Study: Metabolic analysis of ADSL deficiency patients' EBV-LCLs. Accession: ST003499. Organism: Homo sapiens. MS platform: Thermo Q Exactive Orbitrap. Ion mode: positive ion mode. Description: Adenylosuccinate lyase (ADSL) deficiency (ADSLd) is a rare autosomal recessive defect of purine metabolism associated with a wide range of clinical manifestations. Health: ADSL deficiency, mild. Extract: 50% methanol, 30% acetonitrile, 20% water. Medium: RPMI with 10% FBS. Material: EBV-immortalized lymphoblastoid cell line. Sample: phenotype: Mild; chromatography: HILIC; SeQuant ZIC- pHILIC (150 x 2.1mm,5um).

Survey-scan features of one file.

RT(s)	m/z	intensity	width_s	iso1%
12	98.984	3.2e5	24	-
15	139.050	1.2e5	23	-
21	145.986	2.1e5	70	-
22	154.044	7.2e4	15	-
27	212.106	8.6e4	17	-
32	103.955	1.4e5	67	-
35	98.984	2.9e5	36	-
43	212.104	1.1e5	28	-
43	214.117	8.5e4	48	-
50	101.074	8.1e4	24	-
54	98.071	7.7e4	8	-
56	233.915	2.7e5	69	-
56	235.913	2.2e5	67	-
56	140.071	9.8e4	22	-
56	173.079	8.2e4	20	-
57	139.050	1.3e5	46	-
60	445.165	7.9e4	8	-
60	350.987	7.6e4	32	-
61	167.082	1.3e5	74	-
65	98.984	2.4e5	5	-
70	342.202	1.0e5	10	-
70	315.158	9.5e4	14	-
70	262.124	8.0e4	28	-
74	880.590	8.4e5	8	53
74	814.560	6.9e5	9	54
74	816.573	4.9e5	8	52
74	812.543	4.9e5	8	-
74	577.518	2.6e5	8	-
74	605.550	1.2e5	5	-
75	776.554	8.4e5	9	67
75	674.462	5.5e5	9	-
75	488.326	5.0e5	9	-
75	717.526	3.7e5	11	-
75	629.550	2.4e5	6	-
75	576.378	1.7e5	8	-
75	734.499	1.6e5	8	-
77	751.545	8.0e5	10	-
77	87.399	7.2e5	5	-
77	778.572	6.6e5	14	59
77	460.294	5.6e5	7	-
77	774.543	5.2e5	11	55
77	702.540	4.7e5	16	-
77	496.421	3.6e5	9	-
77	504.320	3.5e5	6	-
77	861.617	3.0e5	5	-
77	548.347	2.4e5	6	-
77	87.175	1.8e5	6	-
77	810.679	1.8e5	5	-
77	83.062	9.4e4	9	-
78	610.184	7.5e5	8	56
78	81.393	7.2e5	16	-
78	84.619	6.8e5	16	-
78	663.452	5.7e5	7	-
78	717.561	5.6e5	14	-
78	740.521	4.7e5	14	59
78	417.284	4.5e5	9	-
78	84.283	3.9e5	14	-
78	782.456	3.6e5	5	-
78	824.649	3.5e5	12	-
78	651.380	3.4e5	6	-
78	87.509	3.3e5	15	-
78	444.299	3.1e5	9	-
78	858.599	2.7e5	5	-
78	866.660	2.4e5	14	-
78	648.629	1.8e5	6	-
78	84.730	1.4e5	12	-
79	820.619	8.6e5	15	65
79	798.634	6.9e5	12	-
79	518.300	6.0e5	12	-
79	536.165	5.9e5	15	55
79	413.266	5.8e5	12	-
79	754.571	5.4e5	10	49
79	764.522	5.4e5	10	-
79	690.506	5.3e5	10	-
79	842.660	5.2e5	18	39
79	468.389	5.0e5	14	-
79	502.374	4.4e5	15	-
79	512.416	3.9e5	16	-
79	822.599	3.7e5	16	-
79	530.430	3.3e5	5	-
79	743.541	2.2e5	6	-
79	801.655	2.1e5	9	-
80	796.582	8.2e5	13	64
80	818.607	8.0e5	10	65
80	562.325	7.3e5	7	-
80	81.618	7.0e5	10	-
80	822.635	6.3e5	14	66
80	81.506	5.9e5	11	-
80	694.404	5.8e5	9	-
80	620.436	5.7e5	9	-
80	87.511	5.7e5	12	-
80	84.285	5.7e5	12	-
80	860.615	5.7e5	10	-
80	184.073	5.0e5	15	-
80	546.399	4.6e5	11	-
80	738.430	4.5e5	6	-
80	87.623	4.4e5	6	-
80	190.050	3.9e5	20	-
80	185.081	3.9e5	9	-
80	742.571	3.7e5	12	-
